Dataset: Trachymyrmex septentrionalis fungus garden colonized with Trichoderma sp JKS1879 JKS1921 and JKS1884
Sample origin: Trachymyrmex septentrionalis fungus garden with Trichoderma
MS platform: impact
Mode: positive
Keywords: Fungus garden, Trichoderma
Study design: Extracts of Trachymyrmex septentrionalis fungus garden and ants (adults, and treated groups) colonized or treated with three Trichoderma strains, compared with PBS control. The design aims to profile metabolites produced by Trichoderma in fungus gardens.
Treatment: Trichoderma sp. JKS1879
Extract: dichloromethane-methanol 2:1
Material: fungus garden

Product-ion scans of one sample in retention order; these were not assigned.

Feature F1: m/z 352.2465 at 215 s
(100.1176 51),(101.1207 3),(114.1324 100),(115.1349 4),(120.0860 31),(128.1125 3),(128.1481 2),(131.0905 3),(143.0874 3),(146.0622 2),(156.1062 3),(158.0971 2),(175.1194 21),(185.1063 15),(192.1031 7),(233.1642 31),(234.1701 2),(241.1895 2),(249.1100 4),(253.1685 3),(261.1577 9),(285.1906 6),(286.1867 3),(289.1053 3),(289.1812 3),(302.2168 18),(303.2262 2)

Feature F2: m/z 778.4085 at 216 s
(166.0974 1),(204.0870 1),(214.1211 1),(270.1380 1),(355.1990 1),(357.2098 1),(440.2514 1),(463.1834 1),(464.1790 1),(608.3032 3),(609.2958 1),(647.3394 2),(648.3584 1),(675.3547 2),(676.3560 1),(692.3791 1),(693.3556 14),(694.2932 1),(694.3549 6),(695.3574 1),(778.4093 100)

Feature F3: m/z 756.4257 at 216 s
(199.1085 21),(242.1501 5),(270.1447 67),(271.1479 8),(299.1726 3),(327.2000 5),(355.1966 100),(356.2010 20),(440.2488 50),(441.2545 12),(568.3038 2),(653.3582 7),(654.3651 3)

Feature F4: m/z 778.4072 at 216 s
(153.0907 2),(199.1114 2),(213.1300 2),(220.1009 2),(263.1622 3),(264.0704 2),(271.1431 3),(321.1504 3),(326.0956 2),(352.1030 2),(356.1928 2),(359.1513 2),(399.0641 2),(401.1646 3),(403.1655 2),(416.2012 2),(483.1382 2),(488.1267 2),(590.2969 3),(608.3076 6),(609.3045 2),(647.3380 4),(675.3389 2),(693.3520 16),(694.3614 6),(695.3378 2),(760.4052 2),(778.4118 100)

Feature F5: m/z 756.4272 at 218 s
(104.0765 12),(156.1224 12),(183.1125 32),(217.1298 11),(242.1489 15),(245.1324 38),(268.1656 43),(269.1721 14),(270.1455 83),(271.1457 16),(330.1820 38),(339.2006 52),(340.2043 24),(342.1785 14),(355.2000 100),(356.1999 20),(415.2294 18),(424.2504 26),(427.2313 25),(428.2327 12),(440.2512 46),(441.2539 15),(512.2870 26),(513.2875 13),(583.3212 11),(668.3682 13),(669.3808 25),(754.4292 12)

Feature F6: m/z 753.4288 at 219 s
(116.0782 20),(126.0588 23),(155.1205 29),(183.1156 44),(244.1328 16),(245.1286 56),(268.1654 87),(270.1403 31),(327.2000 17),(330.1806 96),(339.2011 86),(342.1765 24),(355.1985 43),(401.2136 16),(415.2303 41),(424.2535 33),(427.2331 100),(428.2353 19),(440.2431 38),(486.2693 19),(512.2895 71),(513.2841 19),(571.3137 15),(583.3192 51),(597.3384 23),(668.3686 39),(669.3835 27),(753.4363 20)

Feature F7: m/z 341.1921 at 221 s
(100.9992 1),(105.0414 1),(110.9779 1),(116.9704 1),(121.0349 1),(129.0745 1),(133.1011 1),(135.0475 1),(143.0327 2),(145.1107 1),(159.1211 1),(178.0817 1),(181.0529 1),(182.0832 1),(197.1316 1),(213.1683 1),(223.1175 1),(225.0710 1),(243.0903 1),(251.1257 1),(271.0429 1),(293.2085 1),(305.1714 3),(307.1891 2),(323.1793 7),(325.2007 3),(339.1831 2),(341.1923 100)

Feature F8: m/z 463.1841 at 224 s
(120.0857 10),(128.0740 7),(131.0891 9),(139.0454 8),(152.0803 8),(161.0938 13),(165.0530 13),(181.0521 10),(184.0133 7),(187.1134 7),(195.1365 9),(203.1405 9),(207.0559 7),(212.1839 7),(213.1600 7),(219.0948 7),(228.0662 9),(250.0143 8),(263.1674 9),(271.1230 17),(287.1345 9),(301.1265 8),(314.1801 7),(315.1215 7),(407.2527 8),(417.2787 19),(461.2705 9),(463.1817 100)

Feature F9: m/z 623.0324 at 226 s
(269.9379 4),(287.9450 4),(289.9433 7),(290.9281 6),(291.9384 5),(311.9474 4),(329.9590 5),(331.9539 14),(333.9494 4),(351.9586 8),(353.9528 5),(373.9630 4),(393.9694 23),(395.9651 4),(413.9758 16),(415.9721 14),(455.9862 22),(457.9833 7),(475.9936 25),(477.9897 42),(478.9869 5),(540.0058 100),(541.0072 11),(558.0175 34),(623.0323 97)

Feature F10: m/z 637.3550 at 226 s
(196.0961 3),(319.1523 19),(323.1802 5),(339.1755 7),(341.1917 100),(342.1949 19),(343.1598 9),(343.2027 7)

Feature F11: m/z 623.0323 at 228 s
(125.9961 4),(287.9502 4),(289.9426 5),(290.9256 4),(331.9532 11),(333.9487 5),(351.9589 8),(353.9560 5),(393.9701 19),(413.9747 11),(415.9713 11),(455.9866 19),(457.9851 5),(475.9937 20),(477.9889 36),(540.0061 93),(541.0093 11),(558.0159 32),(559.0204 4),(623.0324 100)

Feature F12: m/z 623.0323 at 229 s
(247.9325 4),(289.9445 5),(290.9287 5),(291.9405 4),(325.1978 4),(331.9545 13),(351.9603 9),(353.9551 5),(373.9623 5),(393.9703 24),(395.9642 4),(413.9780 13),(415.9710 14),(455.9862 17),(457.9801 7),(475.9927 19),(477.9896 39),(478.9869 5),(540.0057 98),(541.0081 11),(558.0167 34),(559.0210 4),(623.0321 100)

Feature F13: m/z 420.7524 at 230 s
(126.0574 8),(155.1213 17),(169.0906 6),(173.1295 9),(183.1151 41),(217.1340 32),(218.1361 9),(245.1292 77),(246.1287 12),(256.1731 8),(263.1645 13),(268.1658 68),(269.1686 12),(274.1808 7),(330.1807 25),(338.2090 7),(339.2018 39),(342.1829 26),(348.1939 6),(356.2166 7),(366.2045 36),(367.2132 9),(384.2155 100),(385.2201 26),(386.2292 7),(402.2261 45),(403.2282 23),(415.2286 15)

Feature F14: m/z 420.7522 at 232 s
(98.0665 6),(126.0583 7),(155.1203 31),(173.1311 21),(183.1147 60),(184.1193 9),(217.1338 48),(218.1382 8),(245.1291 100),(246.1324 15),(254.1510 7),(263.1664 5),(268.1654 95),(269.1685 16),(311.2086 5),(330.1801 32),(331.1848 8),(339.2018 48),(340.2026 8),(342.1801 42),(343.1843 10),(366.2060 17),(384.2159 36),(385.2182 11),(399.2391 8),(402.2263 23),(403.2268 6),(415.2338 11)

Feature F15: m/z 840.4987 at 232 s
(155.1211 15),(183.1145 54),(245.1293 37),(268.1657 100),(330.1804 98),(331.1845 26),(339.2027 57),(340.2052 17),(342.1813 15),(415.2354 58),(416.2364 15),(424.2542 56),(427.2361 60),(428.2368 17),(486.2719 16),(511.3212 43),(512.2889 84),(513.2952 19),(583.3230 34),(584.3230 18),(597.3383 52),(598.3389 20),(658.3917 12),(668.3743 66),(669.3844 22),(753.4287 30),(754.4440 15),(840.4985 28)

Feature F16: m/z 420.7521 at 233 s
(120.0855 7),(126.0576 7),(155.1208 30),(173.1312 20),(183.1145 69),(184.1177 5),(217.1345 47),(218.1371 10),(242.1493 5),(244.1655 4),(245.1290 100),(246.1325 15),(254.1500 8),(268.1654 95),(269.1677 13),(311.2061 7),(312.1696 7),(330.1818 31),(331.1841 7),(339.2022 49),(340.2067 9),(342.1809 35),(343.1810 7),(366.2062 4),(384.2151 14),(399.2396 6),(402.2254 8),(415.2322 9)

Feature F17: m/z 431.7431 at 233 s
(95.0939 12),(99.0503 16),(105.0730 10),(120.0876 21),(123.1258 14),(126.1378 10),(135.0511 13),(138.0605 13),(140.1514 11),(151.0407 28),(151.0801 12),(155.1169 11),(175.0783 11),(192.1117 11),(199.1131 17),(217.1317 100),(233.1200 13),(245.1335 16),(261.1332 11),(263.1671 20),(270.1828 15),(281.1630 12),(293.2101 12),(303.1640 20),(351.2126 16),(389.2170 18),(413.2491 33),(429.2801 14)

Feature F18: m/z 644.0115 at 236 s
(123.1232 4),(129.1081 4),(181.1266 5),(188.1138 4),(213.0605 5),(213.1243 8),(233.1555 5),(254.1169 4),(305.0562 4),(313.1247 4),(323.1853 7),(325.1599 5),(325.2044 8),(325.2593 4),(326.1666 4),(327.1750 31),(327.2144 5),(337.1415 5),(337.1824 4),(339.1692 6),(341.1926 100),(342.1944 18),(343.1914 6),(419.1873 4),(465.1866 4),(622.0208 5),(622.0500 4),(644.0173 11)

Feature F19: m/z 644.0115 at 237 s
(125.0627 3),(181.0853 3),(200.1392 3),(201.1234 4),(213.1212 4),(216.1236 4),(227.1037 3),(237.0960 3),(263.1595 4),(272.1774 3),(283.1966 3),(299.0435 4),(319.1444 4),(321.1664 4),(323.1884 7),(325.1992 5),(327.1720 6),(339.1778 7),(341.1914 100),(342.1629 6),(342.1939 29),(349.1647 3),(393.9655 4),(460.0450 3),(467.2736 3),(480.1719 4),(602.0110 5),(644.0140 13)

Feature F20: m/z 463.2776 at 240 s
(98.0642 6),(126.0599 12),(155.1189 21),(173.1292 16),(183.1145 45),(217.1330 32),(240.1732 6),(242.1483 12),(245.1289 73),(246.1346 12),(254.1467 7),(268.0959 14),(268.1660 100),(269.1692 15),(305.1793 7),(330.1787 27),(331.1869 8),(339.2011 63),(340.2016 9),(342.1807 42),(343.1845 6),(399.2374 10),(401.2145 7),(415.2356 12),(424.2557 40),(425.2578 8),(427.2324 62),(428.2329 14)

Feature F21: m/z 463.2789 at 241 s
(98.0652 6),(120.0840 6),(155.1211 19),(171.1153 6),(173.1320 15),(183.1140 54),(184.1188 9),(217.1341 46),(218.1364 6),(242.1496 7),(245.1295 82),(246.1309 12),(268.1659 100),(269.1694 15),(311.2072 6),(330.1803 26),(331.1859 7),(339.2023 64),(340.2032 14),(342.1791 24),(343.1837 6),(399.2380 13),(401.2165 5),(415.2327 12),(424.2543 31),(425.2552 6),(427.2322 60),(428.2331 14)

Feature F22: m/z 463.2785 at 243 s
(98.0628 7),(120.0852 8),(126.0571 9),(155.1199 24),(171.1121 7),(173.1294 16),(183.1135 64),(217.1328 44),(218.1388 10),(242.1517 14),(245.1292 73),(246.1299 11),(258.1792 7),(268.1655 100),(269.1717 14),(312.1705 8),(316.1656 6),(330.1789 29),(331.1829 7),(339.2019 76),(340.2058 17),(342.1812 39),(343.1865 5),(399.2383 5),(415.2308 15),(424.2516 39),(427.2329 66),(428.2354 22)

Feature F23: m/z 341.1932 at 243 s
(105.0760 4),(109.1063 3),(131.0527 3),(133.0673 4),(133.1053 4),(135.0495 3),(147.0827 6),(151.0809 3),(161.0637 4),(163.1187 3),(165.0945 4),(175.0768 9),(181.0507 5),(184.1701 4),(190.0613 3),(193.0883 5),(193.1243 3),(203.0705 4),(211.0963 10),(245.1521 4),(259.1700 9),(263.1649 6),(277.1808 5),(287.1731 5),(323.1819 13),(324.1844 5),(339.1746 11),(341.1927 100)

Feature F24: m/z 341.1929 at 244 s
(129.0720 8),(145.0534 9),(147.0783 6),(149.0645 6),(149.1008 7),(151.0765 12),(153.0847 6),(163.0752 10),(165.0900 7),(166.0709 9),(175.0797 11),(175.1173 6),(177.0610 11),(189.0581 5),(193.0873 13),(203.0762 16),(211.0954 7),(259.1731 14),(263.1629 15),(277.1783 7),(294.1765 5),(305.1675 7),(321.1675 17),(322.1654 5),(323.1800 20),(331.2076 5),(339.1770 91),(341.1908 100)

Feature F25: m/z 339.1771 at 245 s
(105.1130 5),(119.0903 8),(121.1044 7),(123.0912 5),(143.0980 5),(145.0504 5),(147.0833 7),(149.0590 5),(175.1091 6),(176.0409 4),(177.0594 5),(193.1163 5),(203.0721 5),(205.0710 5),(217.0952 5),(242.1966 5),(263.0945 5),(263.1706 6),(267.0739 6),(299.0898 5),(321.1765 6),(323.1223 5),(323.1802 9),(326.2438 5),(327.1520 9),(335.1699 5),(337.1578 6),(339.1765 100)

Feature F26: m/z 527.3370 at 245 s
(101.0759 8),(116.0759 7),(118.1258 10),(169.1352 20),(173.1313 86),(174.1324 14),(195.0677 7),(197.1303 48),(201.1254 25),(229.1583 10),(242.1522 7),(245.1208 7),(246.1817 14),(268.1713 9),(275.1589 10),(282.1820 100),(283.1824 15),(327.1958 7),(337.1642 7),(340.1836 9),(356.2213 13),(357.2039 7),(393.2129 7),(395.2619 33),(480.2580 7),(481.2582 7),(523.3147 21),(525.2712 6)

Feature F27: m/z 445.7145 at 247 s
(120.0832 10),(130.0692 10),(130.0894 9),(134.0503 9),(138.0560 9),(139.0446 8),(146.0624 39),(147.1181 8),(157.0803 36),(158.0793 8),(159.0974 21),(173.1423 8),(185.0789 11),(185.1329 9),(188.0712 80),(205.0967 22),(231.1376 8),(239.1291 9),(245.1528 11),(263.1645 19),(269.1111 10),(304.1464 100),(305.1495 26),(332.1376 84),(344.1363 11),(427.2728 17),(428.2771 10),(431.2049 21)

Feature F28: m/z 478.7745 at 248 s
(128.0735 25),(171.1135 17),(179.1094 7),(186.1264 19),(189.1249 8),(199.1091 100),(200.1146 8),(214.1184 39),(215.1239 12),(219.1331 9),(228.1337 8),(231.1373 9),(242.1546 16),(263.1563 8),(270.1453 86),(271.1551 8),(299.1714 70),(300.1802 16),(313.1866 24),(327.1729 7),(355.1953 95),(356.1949 17),(370.2104 10),(384.2188 12),(440.2502 28),(441.2423 16),(442.2531 16),(455.2593 8)

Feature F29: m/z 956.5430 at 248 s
(167.0345 6),(181.0853 2),(270.1445 18),(271.1462 3),(299.1754 4),(337.1611 20),(339.1757 17),(355.1327 2),(355.1970 84),(356.2009 15),(357.1971 4),(384.2268 2),(440.2501 100),(441.2537 20),(442.2535 7),(517.2927 3),(568.3132 11),(569.3066 2),(653.3624 39),(654.3647 16),(655.3477 2),(738.4172 39),(739.4150 14),(740.4225 3),(851.4968 3),(852.4795 4)

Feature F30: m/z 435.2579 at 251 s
(101.0792 6),(128.0717 22),(159.0904 6),(171.1165 10),(197.0924 6),(199.1086 100),(200.1135 6),(201.1292 6),(214.1191 49),(228.1344 36),(242.1480 23),(263.1700 8),(270.1454 90),(271.1462 16),(282.1473 6),(285.1952 9),(299.1719 59),(300.1445 6),(300.1727 6),(313.1887 34),(314.1867 7),(327.1778 9),(355.1967 63),(356.1932 19),(370.2064 23),(384.2207 9),(413.2438 6),(422.2341 6)

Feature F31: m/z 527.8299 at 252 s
(118.1265 5),(169.1348 31),(170.1369 6),(173.1303 46),(197.1307 60),(198.1312 9),(199.1444 5),(201.1238 26),(211.1449 4),(229.1569 20),(230.1132 5),(230.1624 4),(242.1517 4),(254.1885 5),(258.1066 8),(273.1035 5),(282.1802 100),(283.1836 11),(284.1854 5),(286.1757 18),(327.1990 5),(340.1836 5),(357.2088 14),(367.2726 8),(375.2270 7),(393.2152 6),(395.2656 10),(523.3255 5)

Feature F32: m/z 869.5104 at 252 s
(135.0804 6),(199.1124 10),(204.0822 6),(214.1162 6),(216.1229 6),(221.0970 6),(270.1438 67),(271.1523 8),(299.1735 6),(337.1578 6),(339.1726 7),(355.1970 97),(356.1953 16),(366.2097 8),(384.2249 9),(389.1393 7),(440.2517 100),(441.2514 25),(442.2460 8),(461.2068 7),(499.2502 6),(513.3219 6),(568.3095 10),(598.7822 11),(653.3608 27),(654.3509 13),(738.4156 20),(739.4348 7)

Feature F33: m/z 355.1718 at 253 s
(95.0924 12),(105.0738 13),(123.0450 9),(133.1040 8),(137.0308 8),(145.1033 8),(151.0857 7),(151.1005 7),(155.0348 11),(167.0646 7),(179.1486 9),(198.1868 22),(223.0767 7),(225.1540 7),(229.1588 12),(247.1702 10),(259.1796 8),(272.1342 8),(279.0630 12),(291.2004 15),(294.2386 11),(310.1716 7),(319.1516 100),(320.1462 12),(337.1614 65),(338.1653 33),(339.1634 7),(355.1726 24)

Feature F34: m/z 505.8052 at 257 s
(120.0806 10),(126.0569 12),(155.1213 33),(171.1140 11),(172.1181 9),(173.1314 16),(183.1147 59),(191.1465 15),(217.1339 53),(219.1387 10),(242.1516 18),(245.1291 60),(246.1311 16),(268.1636 100),(269.1712 20),(327.1979 13),(330.1788 56),(334.6850 16),(339.2007 98),(340.2028 17),(342.1802 15),(415.2347 20),(424.2542 70),(425.2574 20),(427.2324 70),(428.2314 18),(486.2680 25),(503.3287 13)

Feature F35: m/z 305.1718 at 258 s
(105.0778 10),(107.0547 7),(119.0880 10),(120.0460 8),(123.0872 12),(131.0919 10),(145.1051 11),(147.0837 11),(149.0596 10),(149.0952 7),(156.0421 8),(158.0674 7),(167.1123 7),(168.0991 6),(209.1009 10),(215.0254 8),(225.1634 9),(237.0470 9),(241.1172 8),(259.1689 34),(260.1740 10),(268.1662 8),(277.0923 7),(278.1678 8),(287.1607 54),(288.1690 14),(289.1696 8),(305.1709 100)

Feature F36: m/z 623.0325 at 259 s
(289.9428 8),(290.9296 4),(291.9372 5),(329.9594 4),(331.9535 9),(333.9508 4),(351.9612 9),(353.9545 5),(373.9610 4),(393.9711 20),(395.9656 4),(413.9778 13),(415.9711 13),(455.9882 21),(457.9834 7),(475.9938 23),(477.9882 38),(478.9906 4),(540.0068 98),(541.0078 12),(558.0179 38),(559.0155 4),(623.0324 100)

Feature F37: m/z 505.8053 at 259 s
(98.0619 15),(126.0596 18),(155.1209 21),(173.1358 21),(183.1165 19),(201.1324 23),(217.1337 41),(219.1396 17),(242.1553 15),(245.1281 71),(268.1667 85),(269.1635 13),(305.1716 14),(330.1836 21),(339.2024 100),(342.1856 17),(412.2551 12),(424.2556 47),(425.2616 14),(427.2334 76),(428.2332 21),(439.2925 17),(459.3116 15),(471.3025 26),(486.2709 22),(487.2757 15),(498.2722 15),(503.3136 19)

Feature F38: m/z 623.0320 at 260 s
(287.9473 4),(289.9431 7),(290.9273 4),(329.9564 4),(331.9538 12),(333.9476 5),(339.1768 4),(351.9581 7),(352.9453 4),(353.9542 4),(373.9661 4),(393.9684 21),(395.9650 6),(413.9773 13),(415.9715 15),(455.9863 19),(457.9835 6),(475.9939 23),(477.9885 38),(478.9862 5),(540.0054 100),(541.0100 12),(558.0171 31),(559.0220 4),(623.0325 99)

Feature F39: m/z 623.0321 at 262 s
(269.9382 4),(287.9470 4),(289.9436 6),(291.9377 4),(331.9539 10),(351.9623 6),(352.9428 4),(353.9535 4),(393.9686 18),(413.9752 14),(415.9720 13),(455.9854 19),(457.9826 6),(475.9930 22),(477.9897 35),(478.9841 5),(540.0060 97),(541.0066 12),(558.0164 32),(559.0186 4),(623.0315 100)

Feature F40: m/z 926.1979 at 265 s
(268.1044 2),(294.0927 2),(301.2564 2),(303.1555 11),(304.1201 2),(304.1616 7),(305.1720 100),(306.1721 18),(307.1830 4),(310.1848 2),(357.1559 2),(409.1867 2),(422.2527 3),(453.1749 3),(563.2657 2),(644.0158 15),(645.0275 2),(922.0184 6),(923.0264 5)

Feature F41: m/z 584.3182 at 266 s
(104.1118 22),(125.0049 3),(184.0753 100),(185.0785 6),(197.1298 2),(256.0957 4),(258.1091 4),(282.1822 3),(312.1170 5),(422.2313 5),(424.2103 13),(425.2104 3),(496.2285 2),(516.3074 2),(541.3065 2),(584.3177 2)

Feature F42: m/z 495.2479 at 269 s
(119.0892 11),(120.0860 18),(125.0784 9),(130.0711 10),(145.0652 10),(145.1031 13),(157.0800 34),(159.0934 24),(171.1191 14),(185.0715 10),(188.0683 20),(205.1011 12),(243.0956 9),(244.0649 10),(247.1342 10),(263.1648 16),(285.1499 10),(301.1793 10),(302.1485 48),(303.1478 18),(304.1458 100),(305.1517 16),(332.1441 85),(333.1434 15),(403.2079 14),(441.1983 18),(445.2271 20),(446.2268 10)

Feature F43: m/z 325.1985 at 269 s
(107.0947 4),(108.0460 4),(123.0862 3),(124.1313 5),(135.1198 4),(142.9439 3),(145.1091 3),(147.1230 3),(159.0887 5),(159.1172 5),(160.0892 3),(163.0314 4),(164.1236 3),(165.0547 9),(169.0975 4),(173.0592 3),(177.1354 3),(182.0492 3),(201.1282 4),(236.1252 3),(241.1862 3),(260.1539 3),(279.0011 3),(307.1934 16),(308.2021 4),(310.0686 4),(313.0325 3),(325.1961 100)

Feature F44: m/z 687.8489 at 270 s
(188.1053 18),(200.1397 13),(216.0994 83),(228.1392 13),(270.1441 13),(284.1635 16),(302.1502 77),(303.1536 11),(304.1409 16),(325.1674 15),(325.1986 70),(329.1784 35),(332.1373 100),(333.1462 14),(415.2282 16),(445.2203 36),(446.2217 13),(495.2171 15),(512.2322 15),(512.2574 15),(530.2579 11),(556.2372 27),(557.2440 11),(596.2824 11),(601.3307 19),(611.3140 15),(612.2958 15),(629.3276 17)

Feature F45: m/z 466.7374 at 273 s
(119.0894 35),(121.1038 19),(133.1057 26),(147.1175 22),(159.1161 100),(175.1497 33),(185.1353 32),(187.1505 80),(189.1647 34),(199.1490 48),(201.1645 79),(203.1457 30),(211.1472 20),(213.1640 52),(215.1786 21),(217.1582 28),(219.1753 51),(241.1957 23),(245.1525 28),(249.1486 23),(302.1492 27),(304.1441 84),(332.1404 70),(405.3141 93),(406.3162 21),(407.3309 22),(445.2209 20),(451.3197 25)

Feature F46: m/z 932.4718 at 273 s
(159.1159 4),(302.1487 81),(303.1536 10),(304.1417 28),(332.1378 65),(333.1439 21),(344.1307 6),(415.2332 14),(417.1898 4),(417.2257 5),(429.1893 5),(441.1924 21),(442.1960 4),(445.2214 75),(446.2234 23),(447.2336 6),(486.2064 14),(633.2856 6),(672.3152 4),(718.3635 4),(746.3651 100),(747.3774 44),(748.3784 16),(791.3768 6),(792.3925 4),(904.4715 13),(905.4835 12),(932.4703 21)

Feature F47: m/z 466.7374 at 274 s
(119.0904 24),(121.1047 23),(133.1051 21),(159.0931 26),(159.1168 92),(173.1353 29),(175.1486 26),(185.1326 42),(187.1507 59),(188.0763 17),(199.1500 30),(201.1655 66),(203.1460 25),(205.1616 22),(213.1666 32),(219.1768 44),(231.1743 18),(249.1489 18),(302.1525 26),(304.1436 100),(305.1428 18),(332.1398 84),(333.1425 18),(405.3127 52),(423.3246 20),(441.1925 19),(445.2222 44),(451.3257 23)

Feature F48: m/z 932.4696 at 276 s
(159.1135 7),(183.1509 4),(205.1000 7),(211.1454 7),(302.1503 70),(303.1520 24),(304.1468 14),(305.1392 9),(332.1390 79),(333.1413 12),(415.2296 16),(417.2397 5),(441.1933 14),(445.2239 66),(446.2253 26),(486.2159 7),(491.2076 6),(529.2444 5),(542.2739 8),(633.2839 6),(746.3679 100),(747.3730 45),(748.3668 10),(760.3508 5),(819.3855 5),(904.4825 19),(905.4916 5),(932.4705 24)

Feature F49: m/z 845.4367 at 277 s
(205.0939 8),(251.1478 7),(284.1367 17),(296.0866 8),(302.1490 100),(303.1487 16),(304.1453 13),(325.1980 10),(332.1380 29),(344.1381 9),(403.2137 49),(404.2141 16),(415.2366 8),(431.2070 58),(432.2185 15),(441.2005 7),(445.2198 14),(487.2219 8),(516.2897 13),(544.2885 45),(545.2920 17),(568.2509 9),(633.2839 11),(661.2822 10),(732.3455 7),(747.3714 8),(774.3563 11),(845.4387 22)

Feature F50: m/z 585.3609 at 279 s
(129.1070 18),(157.1028 4),(167.0369 4),(184.1736 13),(199.1492 3),(207.1087 3),(212.1658 50),(213.1677 7),(217.1354 3),(242.1492 5),(260.1700 3),(268.9501 3),(269.1851 100),(270.1880 16),(305.1700 21),(339.2048 4),(340.2610 24),(341.2564 5),(364.1609 4),(368.2552 13),(369.2571 15),(371.1772 4),(453.3073 4),(499.2423 3),(541.3118 5),(542.3160 7),(543.3275 7),(558.0110 6)

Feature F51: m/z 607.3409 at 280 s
(128.1187 4),(136.0784 9),(165.0543 4),(165.0864 6),(183.1124 5),(190.0517 4),(191.0811 6),(256.1542 4),(268.1678 4),(271.1337 4),(283.1657 4),(286.2343 4),(293.0551 4),(293.2102 9),(301.1467 4),(305.1761 5),(311.1668 5),(321.1644 5),(323.1851 4),(345.1327 4),(362.2523 8),(389.2385 5),(427.2473 6),(447.2870 8),(550.3189 12),(563.3706 4),(589.3517 6),(607.3453 100)
